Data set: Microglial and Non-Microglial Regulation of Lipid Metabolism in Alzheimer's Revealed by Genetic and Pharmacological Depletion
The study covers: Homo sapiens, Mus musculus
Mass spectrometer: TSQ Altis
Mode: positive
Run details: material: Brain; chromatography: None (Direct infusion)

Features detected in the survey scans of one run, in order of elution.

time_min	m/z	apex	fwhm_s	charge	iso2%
6.29	761.1	3.7e5	6	1	-
6.29	663.8	3.3e5	21	-	-
6.29	669.1	3.1e5	10	-	-
6.30	773.6	5.2e5	10	-	-
6.30	692.1	4.5e5	6	-	-
6.30	630.9	4.2e5	7	-	-
6.30	629.6	4.0e5	6	-	-
6.30	723.9	4.0e5	5	-	-
6.30	869.3	2.7e5	36	-	-
6.30	729.9	2.7e5	13	-	-
6.31	659.4	4.1e5	14	-	-
6.31	625.2	2.8e5	20	-	-
6.33	732.6	5.6e5	3	-	-
6.33	753.2	4.1e5	6	-	-
6.33	618.3	4.1e5	5	-	-
6.33	731.4	3.8e5	26	-	-
6.33	619.1	3.4e5	32	-	-
6.33	617.3	2.9e5	14	-	-
6.34	601.9	3.5e5	8	-	-
6.37	645.2	6.0e5	6	-	-
6.37	973.6	3.4e5	6	-	-
6.37	972.3	3.0e5	9	-	-
6.37	786.1	2.7e5	7	-	-
6.38	647.2	6.8e5	6	-	-
6.38	650.3	4.2e5	4	-	-
6.38	877.2	3.3e5	10	-	-
6.38	649.4	3.2e5	15	-	-
6.38	804.1	3.1e5	10	-	-
6.38	878.7	3.1e5	6	-	-
6.38	943.4	2.7e5	4	-	-
6.39	724.4	7.8e5	22	-	-
6.39	725.4	7.7e5	17	1	-
6.41	763.7	3.6e5	6	-	-
6.41	678.2	3.0e5	21	-	-
6.41	675.8	2.9e5	30	-	-
6.42	934.5	3.5e5	5	1	-
6.42	820.9	2.8e5	8	-	-
6.43	780.8	5.6e5	7	-	-
6.43	663.2	4.0e5	37	-	-
6.43	939.5	2.8e5	8	1	-
6.43	616.9	2.8e5	19	-	-
6.43	811.3	2.7e5	10	-	-
6.45	718.5	3.5e5	11	-	-
6.46	859.4	3.1e5	4	-	-
6.46	860.0	2.7e5	11	-	-
6.47	633.2	2.8e5	11	-	-
6.47	730.2	2.7e5	8	-	-
6.49	944.7	6.3e5	3	-	-
6.49	709.4	2.8e5	10	-	-
6.50	632.5	4.1e5	9	-	-
6.50	890.3	3.4e5	10	1	-
6.50	697.2	2.9e5	28	-	-
6.50	834.7	2.8e5	6	-	-
6.50	878.4	2.6e5	38	-	-
6.51	603.5	4.3e5	20	-	-
6.51	908.5	3.3e5	15	-	-
6.54	943.7	4.4e5	12	-	-
6.54	629.7	3.1e5	7	-	-
6.54	708.6	3.1e5	10	-	-
6.55	967.3	4.1e5	4	-	-
6.55	677.0	3.2e5	30	-	-
6.55	605.0	3.0e5	10	-	-
6.55	777.9	3.0e5	11	-	-
6.57	831.1	2.9e5	8	-	-
6.57	610.3	2.7e5	6	-	-
6.58	752.6	3.7e5	5	-	-
6.58	852.8	3.0e5	10	-	-
6.58	630.7	2.8e5	10	-	-
6.59	779.3	3.3e5	6	-	-
6.59	703.1	3.1e5	6	-	-
6.59	758.7	3.0e5	6	-	-
6.61	622.5	3.3e5	23	-	-
6.61	832.1	3.0e5	7	-	-
6.61	891.6	2.7e5	22	-	-
6.62	625.0	3.4e5	18	-	-
6.63	756.5	7.9e5	6	-	-
6.63	827.4	6.4e5	3	-	-
6.65	631.3	4.1e5	11	-	-
6.65	733.4	4.0e5	10	-	-
6.66	634.2	4.2e5	4	-	-
6.66	846.6	2.7e5	13	-	-
6.67	639.6	4.2e5	6	-	-
6.67	912.7	3.1e5	6	-	-
6.67	960.6	2.9e5	6	-	-
6.69	611.5	7.4e5	4	1	-
6.69	850.8	4.8e5	8	-	-
6.69	623.4	2.9e5	11	-	-
6.70	786.6	7.0e5	5	-	-
6.70	885.6	3.7e5	5	-	-
6.70	886.6	3.6e5	2	-	-
6.70	731.6	3.1e5	4	-	-
6.71	633.6	3.9e5	6	-	-
6.71	924.5	3.8e5	4	-	-
6.71	669.5	2.8e5	11	-	-
6.73	964.5	3.3e5	6	-	-
6.73	610.4	2.8e5	9	-	-
6.73	868.8	2.7e5	8	-	-
6.74	744.6	3.2e5	31	-	-
6.74	610.9	3.1e5	6	-	-
6.75	954.9	2.8e5	8	-	-
6.77	636.4	1.1e6	5	-	-
6.77	635.4	6.4e5	7	-	-
6.77	872.3	3.9e5	3	-	-
6.77	734.7	3.1e5	3	-	-
6.77	760.1	3.0e5	8	-	-
6.78	821.4	3.7e5	44	-	-
6.81	609.3	3.4e5	8	-	-
6.82	674.5	3.9e5	9	-	-
6.82	777.1	3.1e5	10	-	-
6.82	675.3	2.8e5	16	-	-
6.83	990.9	3.6e5	4	-	-
6.83	805.7	2.7e5	16	-	-
6.85	655.3	3.5e5	57	-	-
6.87	611.3	6.6e5	17	-	-
6.87	610.2	4.1e5	7	-	-
6.89	661.5	4.8e5	6	-	-
6.89	659.6	3.2e5	7	-	-
6.90	826.4	4.0e5	12	-	-
6.91	821.2	4.3e5	3	-	-
6.91	778.0	3.1e5	6	-	-
